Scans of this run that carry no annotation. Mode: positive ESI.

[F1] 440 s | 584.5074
+++ [over 50%] | 567.4449
++ [10 to 50%] | 133.0863 / 177.1133 / 178.1121 / 221.1387 / 265.1691 / 285.2815 / 286.2816 / 371.2313 / 524.4197 / 568.4437 / 569.4543
+ [up to 10%] | 95.0844 / 112.9942 / 135.0981 / 145.1056 / 175.1577 / 198.2314 / 222.1498 / 224.0311 / 241.2440 / 262.1196 / 267.1688 / 279.2295 / 283.2659 / 305.2117 / 309.2545 / 314.2397 / 327.2078 / 353.2091 / 366.1277 / 374.3341 / 525.8276 / 544.4603 / 567.1995 / 573.8961

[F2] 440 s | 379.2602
+++ [over 50%] | 250.0859
++ [10 to 50%] | 177.0696 / 204.0798 / 232.0756 / 233.0765 / 251.0901 / 335.1671
+ [up to 10%] | 113.1337 / 116.0626 / 129.0337 / 174.9972 / 176.0589 / 178.0755 / 179.0847 / 196.0733 / 201.0042 / 203.0728 / 205.0824 / 252.0836 / 253.0739 / 268.0893 / 281.1699 / 295.0996 / 299.1578 / 299.2593 / 314.1692 / 317.2003 / 326.2518 / 332.1793 / 334.1614 / 337.1111 / 337.1663 / 353.1810 / 356.7005 / 359.2775 / 362.2270

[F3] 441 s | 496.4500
+++ [over 50%] | 479.3940
++ [10 to 50%] | 133.0854 / 283.1744 / 480.3961
+ [up to 10%] | 177.1128 / 178.1123 / 197.2273 / 221.1391 / 239.1483 / 241.2586 / 242.2518 / 265.1649 / 285.2776 / 286.2798 / 329.3044 / 347.3072 / 435.3710 / 479.4593 / 481.3997

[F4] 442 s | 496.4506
+++ [over 50%] | 479.3935
++ [10 to 50%] | 133.0862 / 177.1121 / 283.1744 / 285.2746 / 480.3949
+ [up to 10%] | 107.8896 / 113.1319 / 125.0957 / 125.1323 / 127.1501 / 131.0653 / 141.1618 / 153.1615 / 173.2235 / 178.1139 / 196.1261 / 221.1382 / 222.1400 / 227.1278 / 239.1447 / 241.2560 / 265.1631 / 266.1718 / 278.7776 / 284.1792 / 286.2761 / 329.2975 / 336.7901 / 391.3418 / 414.3156 / 414.3574 / 433.3146 / 435.3641 / 462.1091 / 481.3977

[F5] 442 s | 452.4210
+++ [over 50%] | 435.3699
++ [10 to 50%] | 133.0865 / 239.1498 / 285.2780 / 329.3052 / 436.3719
+ [up to 10%] | 89.0580 / 97.1023 / 113.1337 / 117.0910 / 127.1120 / 134.0875 / 140.1593 / 141.1153 / 142.1152 / 157.0841 / 177.1125 / 178.1173 / 195.1231 / 196.1261 / 197.2264 / 240.1487 / 241.1552 / 241.2559 / 286.2777 / 287.2750 / 330.3030 / 347.3269 / 348.3157 / 353.9305 / 355.2372 / 391.3422 / 395.3663 / 413.3701 / 414.3800 / 437.3744

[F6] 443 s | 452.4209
+++ [over 50%] | 435.3673
++ [10 to 50%] | 133.0858 / 239.1490 / 436.3693
+ [up to 10%] | 127.1517 / 141.1095 / 141.1649 / 151.0978 / 177.1136 / 196.1275 / 198.2257 / 240.1505 / 248.1339 / 285.2766 / 286.2922 / 329.3031 / 407.3597 / 413.3846 / 437.3758

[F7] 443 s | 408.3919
+++ [over 50%] | 391.3417
++ [10 to 50%] | 133.0852 / 177.1131 / 195.1234 / 392.3448
+ [up to 10%] | 107.0671 / 108.0053 / 110.9428 / 127.1530 / 134.0945 / 141.1612 / 151.0950 / 152.0978 / 160.1140 / 175.1418 / 175.8820 / 191.1706 / 196.1309 / 197.1270 / 201.1563 / 203.1919 / 241.1106 / 285.2755 / 293.2427 / 299.0871 / 309.6671 / 317.1966 / 330.3189 / 361.2057 / 362.6924 / 365.1384 / 367.1897 / 391.0627 / 393.3456 / 394.3517 / 406.2713

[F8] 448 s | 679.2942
+++ [over 50%] | 337.1039 / 365.1366
++ [10 to 50%] | 366.1378
+ [up to 10%] | 117.0887 / 125.0580 / 131.0835 / 167.0641 / 183.1035 / 230.1373 / 266.0389 / 335.2229 / 338.1074 / 339.1096 / 366.1870 / 367.1395 / 397.2544 / 457.3439 / 497.9119 / 568.1372 / 677.0889

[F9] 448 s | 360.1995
+++ [over 50%] | 163.0760
++ [10 to 50%] | 105.0328 / 164.0795
+ [up to 10%] | 79.0986 / 127.0403 / 145.0337 / 149.1355 / 164.1318 / 248.2480 / 250.0797 / 259.1214 / 263.2409 / 319.1900 / 337.2124 / 349.1958

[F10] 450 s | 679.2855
+++ [over 50%] | 337.1046 / 365.1363
++ [10 to 50%] | 338.1070 / 366.1414
+ [up to 10%] | 162.8352 / 178.9995 / 203.1721 / 207.1364 / 239.0879 / 243.0983 / 267.0901 / 293.2155 / 337.2720 / 339.1076 / 355.1998 / 367.1375 / 377.2055 / 457.3379 / 476.1746 / 477.8378 / 481.1294 / 517.3267 / 544.1725 / 585.2934 / 636.4709 / 676.5665

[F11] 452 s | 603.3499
+++ [over 50%] | 365.1358 / 366.1405 / 483.3683
++ [10 to 50%] | 121.0657 / 141.9706 / 142.9383 / 142.9627 / 144.9345 / 147.0569 / 159.0967 / 159.9908 / 179.8811 / 221.1298 / 226.0414 / 239.0861 / 259.1060 / 261.1110 / 320.7514 / 325.2003 / 330.2034 / 332.2879 / 343.2155 / 347.1478 / 367.1355 / 413.2264 / 415.3917 / 441.3314 / 484.3943 / 513.2870 / 519.0875 / 523.3477 / 523.4092 / 593.8719 / 599.9500 / 601.1486 / 601.4365

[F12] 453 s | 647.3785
+++ [over 50%] | 337.1028
++ [10 to 50%] | 221.0765 / 315.1248 / 338.1063 / 527.3908
+ [up to 10%] | 77.0972 / 109.0638 / 123.0427 / 141.1119 / 149.0189 / 199.1394 / 222.8213 / 279.2379 / 283.1069 / 283.8367 / 287.1389 / 304.2328 / 307.1181 / 310.1642 / 325.1859 / 335.1828 / 353.1454 / 371.1936 / 374.9227 / 397.9899 / 413.2263 / 447.0137 / 503.3841 / 528.4014 / 529.3998 / 543.3691 / 586.6891 / 624.0067 / 644.4839 / 645.4412

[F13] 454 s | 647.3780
+++ [over 50%] | 337.1046
++ [10 to 50%] | 527.3955 / 528.3953 / 567.4412
+ [up to 10%] | 102.0677 / 107.0836 / 125.9757 / 126.9999 / 141.1143 / 142.9354 / 149.0626 / 151.0340 / 171.0947 / 214.0293 / 221.1357 / 239.0817 / 243.1198 / 255.2375 / 265.1030 / 267.0224 / 323.2489 / 337.1770 / 337.7139 / 338.1064 / 362.0528 / 366.1369 / 367.1479 / 371.2358 / 435.2911 / 461.2675 / 489.3152 / 523.3543 / 543.3843 / 544.3765 / 607.4146 / 628.4401

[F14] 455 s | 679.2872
+++ [over 50%] | 337.1045 / 365.1358
++ [10 to 50%] | 338.1100 / 366.1362
+ [up to 10%] | 105.0706 / 123.0758 / 131.0812 / 163.0734 / 169.1108 / 191.1102 / 194.9750 / 229.8146 / 255.0216 / 269.7260 / 280.1571 / 297.1646 / 322.1631 / 336.7646 / 337.1697 / 339.1149 / 362.2419 / 365.2188 / 367.1432 / 435.2496 / 435.3160 / 449.2740 / 455.7199 / 457.3471 / 540.2924 / 553.2781 / 620.2524 / 672.3423 / 676.4719

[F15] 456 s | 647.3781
+++ [over 50%] | 337.1046
++ [10 to 50%] | 151.0345 / 338.1116 / 527.3915
+ [up to 10%] | 121.1029 / 131.0881 / 133.1037 / 142.9413 / 150.0621 / 154.9978 / 158.0376 / 161.0892 / 174.1408 / 177.1184 / 179.1086 / 195.1056 / 217.1416 / 233.0270 / 239.0910 / 249.0557 / 252.1656 / 253.1074 / 264.2388 / 307.1461 / 307.2611 / 309.1531 / 366.1315 / 468.2548 / 468.5043 / 481.3563 / 485.0277 / 567.4433 / 568.3981 / 568.4532 / 571.7545 / 605.4025

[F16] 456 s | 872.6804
+++ [over 50%] | 309.2799
++ [10 to 50%] | 310.2837 / 855.6048 / 856.6140
+ [up to 10%] | 89.0562 / 97.1017 / 129.0721 / 156.0840 / 163.0755 / 177.1131 / 292.1101 / 295.0742 / 322.7917 / 335.3031 / 365.1323 / 386.1203 / 442.3722 / 455.2279 / 470.0507 / 504.1117 / 556.8527 / 670.3334 / 735.3734 / 772.8411 / 785.5400 / 848.5182 / 859.8501 / 870.5545

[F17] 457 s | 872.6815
+++ [over 50%] | 309.2780
++ [10 to 50%] | 310.2852 / 353.3060 / 855.6115 / 856.6136
+ [up to 10%] | 95.0824 / 99.0471 / 121.0592 / 137.1368 / 142.0749 / 159.1042 / 177.1106 / 203.1296 / 214.1691 / 243.1727 / 251.0460 / 277.7197 / 309.3454 / 311.2792 / 354.3162 / 365.1339 / 395.3605 / 441.3628 / 442.2802 / 553.2830 / 661.0530 / 682.5222 / 736.4053 / 743.4372 / 829.2317 / 857.6208 / 861.5884 / 868.4805 / 869.4984 / 870.4669

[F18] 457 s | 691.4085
+++ [over 50%] | 365.1355 / 571.4193
++ [10 to 50%] | 125.1002 / 133.0968 / 142.9375 / 174.9893 / 177.0443 / 195.0600 / 205.1922 / 235.1992 / 239.0784 / 283.1070 / 299.2317 / 299.2902 / 304.1566 / 310.1223 / 325.2361 / 335.1647 / 337.1081 / 347.2524 / 349.2590 / 367.1404 / 381.1122 / 384.0990 / 395.2775 / 424.2527 / 443.3848 / 483.3563 / 563.2002 / 572.4255 / 573.4293 / 574.4677 / 590.4352 / 611.4873 / 655.4007 / 674.2980

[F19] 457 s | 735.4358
+++ [over 50%] | 615.4405 / 616.4445
++ [10 to 50%] | 151.0233 / 212.9864 / 226.1101 / 227.1313 / 231.1701 / 239.0847 / 249.0808 / 267.0712 / 327.1718 / 337.1106 / 347.2677 / 352.2866 / 365.1340 / 379.3131 / 391.2747 / 396.7613 / 434.3625 / 435.3101 / 436.9855 / 441.2479 / 460.2519 / 617.4423 / 633.4474 / 634.4565 / 635.4493 / 636.4462 / 655.5049 / 697.4883 / 731.4072

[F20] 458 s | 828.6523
+++ [over 50%] | 309.2787
++ [10 to 50%] | 811.5764
+ [up to 10%] | 125.0890 / 130.8309 / 137.0994 / 147.0761 / 147.1003 / 173.1581 / 175.1286 / 181.0884 / 221.0794 / 247.0638 / 248.8139 / 271.1581 / 295.1695 / 297.2333 / 298.2898 / 310.2830 / 317.2177 / 321.9310 / 335.8856 / 354.2259 / 356.7827 / 434.7187 / 439.3242 / 470.2874 / 483.1243 / 539.7238 / 591.4352 / 646.4162 / 696.4617 / 724.1544 / 809.7024 / 824.6111 / 825.4476 / 826.9720

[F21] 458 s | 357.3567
+++ [over 50%] | 163.0746
++ [10 to 50%] | 105.0338 / 303.2277 / 355.2822
+ [up to 10%] | 100.9858 / 101.0438 / 102.0416 / 107.0836 / 113.0744 / 121.0984 / 123.1176 / 125.0957 / 136.1164 / 146.1012 / 148.9752 / 153.1245 / 164.0790 / 173.1188 / 192.1836 / 204.9870 / 221.2332 / 241.2138 / 257.2490 / 265.0958 / 285.7324 / 294.2284 / 294.7324 / 295.1921 / 313.2044 / 313.2814 / 319.1934 / 321.3149 / 325.2610 / 333.3178 / 355.1471 / 355.1996

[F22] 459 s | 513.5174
+++ [over 50%] | 239.2361 / 257.2467
++ [10 to 50%] | 123.1155 / 240.2377 / 258.2505 / 275.2579
+ [up to 10%] | 95.0866 / 96.0951 / 97.1010 / 111.1103 / 124.1169 / 125.1289 / 131.1085 / 137.1273 / 151.1506 / 155.1817 / 157.1040 / 177.0970 / 179.1776 / 186.0994 / 191.1678 / 221.2221 / 241.2428 / 255.2342 / 273.7804 / 276.2670 / 277.2657 / 279.2292 / 298.2760 / 309.2857 / 321.2383 / 354.2484 / 414.2210 / 473.1591 / 510.3435 / 511.3539

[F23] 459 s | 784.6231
+++ [over 50%] | 309.2756
++ [10 to 50%] | 107.0885 / 119.0829 / 133.0853 / 149.0577 / 166.0964 / 171.0634 / 195.1110 / 205.9932 / 211.1100 / 249.1496 / 310.2847 / 337.0892 / 338.1122 / 441.3520 / 463.2765 / 525.3484 / 527.5793 / 605.3725 / 736.4795 / 752.4088 / 765.0000 / 767.5488 / 768.5411
+ [up to 10%] | 121.1028 / 147.1123 / 177.1606 / 209.1155 / 221.1327 / 248.2372 / 287.1491 / 293.2119 / 413.3474 / 526.3150 / 565.2921 / 775.4626

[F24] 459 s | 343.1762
+++ [over 50%] | 105.0330 / 163.0747
++ [10 to 50%] | 106.0368 / 164.0797 / 301.2109 / 313.2075
+ [up to 10%] | 117.0779 / 162.9087 / 163.1397 / 167.1179 / 218.1123 / 223.1418 / 279.2315 / 291.2574 / 301.1453 / 303.1688 / 331.2136 / 341.2784

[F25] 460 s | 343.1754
+++ [over 50%] | 105.0343 / 163.0753
++ [10 to 50%] | 164.0790
+ [up to 10%] | 106.0349 / 110.0502 / 149.1329 / 163.1219 / 177.1605 / 227.1216 / 249.1873 / 279.2292 / 295.1968 / 301.2033 / 322.2557 / 326.2658 / 331.2235 / 340.3938 / 341.3960

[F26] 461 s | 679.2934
+++ [over 50%] | 337.1038 / 365.1352
++ [10 to 50%] | 338.1092 / 366.1397
+ [up to 10%] | 100.9498 / 143.0776 / 234.0751 / 253.0755 / 293.1915 / 309.2793 / 314.9447 / 339.1062 / 347.1439 / 367.1380 / 373.1382 / 380.2059 / 469.8174 / 483.7057 / 648.4702 / 663.4470 / 664.5128 / 675.9558 / 677.4491

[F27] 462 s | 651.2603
+++ [over 50%] | 337.1042
++ [10 to 50%] | 338.1101 / 635.4704
+ [up to 10%] | 104.0803 / 147.1172 / 154.0264 / 187.1126 / 280.0905 / 307.2296 / 309.2792 / 310.2808 / 335.2192 / 339.1066 / 349.2812 / 350.3039 / 365.1271 / 424.3303 / 442.2089 / 451.3119 / 472.7443 / 528.2923 / 557.9744 / 630.4454 / 649.4505

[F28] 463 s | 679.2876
+++ [over 50%] | 365.1366
++ [10 to 50%] | 337.1050 / 366.1418
+ [up to 10%] | 309.2788 / 338.1076 / 339.1086 / 367.1388 / 677.4393

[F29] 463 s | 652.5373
+++ [over 50%] | 337.1042
++ [10 to 50%] | 309.2786 / 338.1064
+ [up to 10%] | 91.9140 / 93.0671 / 99.0422 / 141.1096 / 145.1032 / 160.9858 / 177.1184 / 186.1267 / 227.9557 / 251.1437 / 255.2345 / 258.0120 / 261.1258 / 265.1737 / 285.2723 / 289.2253 / 310.2822 / 311.2894 / 337.1589 / 339.1158 / 339.2395 / 366.1391 / 413.2871 / 441.3482 / 564.3239 / 635.4682 / 636.4814 / 637.4747 / 650.4412

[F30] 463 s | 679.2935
+++ [over 50%] | 365.1351
++ [10 to 50%] | 337.1031 / 338.1072 / 366.1401
+ [up to 10%] | 109.0618 / 131.0904 / 141.1167 / 177.1157 / 328.9762 / 335.1799 / 339.1055 / 345.1577 / 365.3557 / 367.1375 / 405.2422 / 513.9135 / 584.2886 / 641.4619

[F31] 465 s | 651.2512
+++ [over 50%] | 337.1051
++ [10 to 50%] | 338.1091 / 339.1079
+ [up to 10%] | 109.1012 / 137.1344 / 175.1103 / 201.0069 / 209.1358 / 241.1923 / 293.0623 / 297.2606 / 309.2778 / 325.2576 / 337.1692 / 364.7744 / 509.3260 / 569.0760 / 589.4087 / 599.5555 / 616.5613 / 648.4363 / 649.4658

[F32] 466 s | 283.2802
+++ [over 50%] | 97.1029 / 121.1022 / 135.1176 / 139.1111 / 149.1342 / 163.1491 / 167.1422 / 247.2442 / 248.2484 / 265.2531
++ [10 to 50%] | 94.0729 / 95.0864 / 107.0849 / 109.1029 / 111.0810 / 111.1160 / 115.0764 / 125.0954 / 143.1056 / 149.0577 / 153.1262 / 171.1366 / 177.1646 / 181.0322 / 181.1575 / 182.1576 / 191.1775 / 195.1763 / 205.1969 / 209.1862 / 223.2017 / 227.2003 / 249.2627 / 266.2534 / 267.2544 / 283.2774

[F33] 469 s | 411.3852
+++ [over 50%] | 107.0445 / 107.0847 / 142.0802 / 155.1018 / 161.1183 / 177.0972 / 188.1531 / 218.2064 / 260.0569 / 306.3069 / 395.3638 / 396.4239
++ [10 to 50%] | 117.0737 / 119.0917 / 149.1331 / 154.1252 / 159.1143 / 168.0911 / 189.1609 / 245.2235 / 256.2138 / 299.2558 / 317.3136 / 324.8992 / 351.2275 / 369.0210 / 388.1586 / 391.1651

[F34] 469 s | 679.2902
+++ [over 50%] | 365.1361
++ [10 to 50%] | 337.1048 / 366.1392
+ [up to 10%] | 169.1342 / 205.1267 / 221.1387 / 232.8753 / 243.0983 / 246.1990 / 287.2437 / 338.1067 / 379.2240 / 421.3527 / 438.9912 / 508.2721 / 512.3101 / 579.3534 / 647.4586 / 660.4039 / 675.4603 / 677.4583

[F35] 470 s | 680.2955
+++ [over 50%] | 337.1033 / 365.1361
++ [10 to 50%] | 338.1071 / 339.1129 / 366.1400
+ [up to 10%] | 145.1032 / 164.9965 / 174.9946 / 177.1369 / 187.0257 / 187.0637 / 202.0259 / 211.0957 / 225.1604 / 229.0738 / 246.9859 / 291.2257 / 295.1868 / 317.3668 / 336.7063 / 337.1735 / 353.1306 / 365.2580 / 366.0858 / 367.1372 / 378.2296 / 391.1926 / 404.1622 / 427.2970 / 435.0839 / 511.9546 / 630.4407 / 677.4056 / 677.9793 / 678.4650

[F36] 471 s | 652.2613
+++ [over 50%] | 337.1048
++ [10 to 50%] | 338.1094 / 339.1115
+ [up to 10%] | 93.0690 / 107.0857 / 117.0328 / 155.1068 / 229.9444 / 268.1023 / 281.0999 / 284.1551 / 299.1973 / 300.2920 / 309.2755 / 315.2026 / 336.9398 / 385.2183 / 415.2580 / 493.1583 / 505.8230 / 645.8608 / 649.4488

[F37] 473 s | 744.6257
+++ [over 50%] | 727.5589 / 728.5529
++ [10 to 50%] | 117.0931 / 133.0832 / 141.1120 / 173.1499 / 175.1130 / 175.1367 / 192.9453 / 209.0525 / 214.1546 / 225.1843 / 225.2603 / 229.1642 / 233.0787 / 239.1464 / 261.1226 / 301.0748 / 309.1671 / 320.7409 / 337.1071 / 337.1443 / 351.2090 / 385.2535 / 395.2381 / 438.2876 / 514.1390 / 547.4942 / 614.3542 / 631.5797 / 633.4449 / 638.6501 / 724.6047 / 729.5515 / 741.5433 / 742.6353

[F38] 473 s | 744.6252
+++ [over 50%] | 337.1024 / 727.5566
++ [10 to 50%] | 102.0658 / 103.0242 / 117.0881 / 160.9555 / 167.1104 / 177.1113 / 231.2003 / 250.8223 / 261.1065 / 266.1719 / 277.2328 / 283.2565 / 299.1216 / 307.1461 / 309.1950 / 325.2003 / 329.2611 / 335.9406 / 353.2250 / 361.2286 / 366.1276 / 375.7588 / 404.8220 / 405.1862 / 445.3842 / 474.3584 / 475.2596 / 485.2554 / 537.3986 / 573.4102 / 621.4020 / 728.5576 / 735.9798 / 742.6133

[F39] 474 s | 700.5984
+++ [over 50%] | 683.5245
++ [10 to 50%] | 98.9877 / 105.0351 / 133.0853 / 163.0769 / 173.0744 / 177.1067 / 205.1352 / 211.2112 / 221.1432 / 223.1717 / 227.1308 / 243.0797 / 252.1813 / 252.2445 / 277.2030 / 309.1858 / 337.1013 / 338.1050 / 345.2166 / 371.0941 / 383.1214 / 414.8163 / 415.0432 / 421.3416 / 423.3193 / 431.3467 / 475.6844 / 533.1525 / 600.4760 / 620.8517 / 621.4514 / 684.5320 / 686.5329 / 698.4708 / 698.6063

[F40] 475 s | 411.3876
+++ [over 50%] | 121.1022 / 395.3656
++ [10 to 50%] | 104.0641 / 105.0733 / 107.0816 / 115.0541 / 122.0698 / 123.1177 / 125.9021 / 144.0941 / 147.1076 / 159.1158 / 165.0910 / 171.1129 / 173.0954 / 180.8985 / 185.1351 / 205.2036 / 213.1663 / 215.0516 / 232.1597 / 283.2400 / 313.2042 / 317.2888 / 319.0692 / 359.2547 / 369.3763 / 381.0421 / 393.3562 / 395.0560 / 396.3817

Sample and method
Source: Homo sapiens
MS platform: maXis
Sample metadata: material: skin swab
Title: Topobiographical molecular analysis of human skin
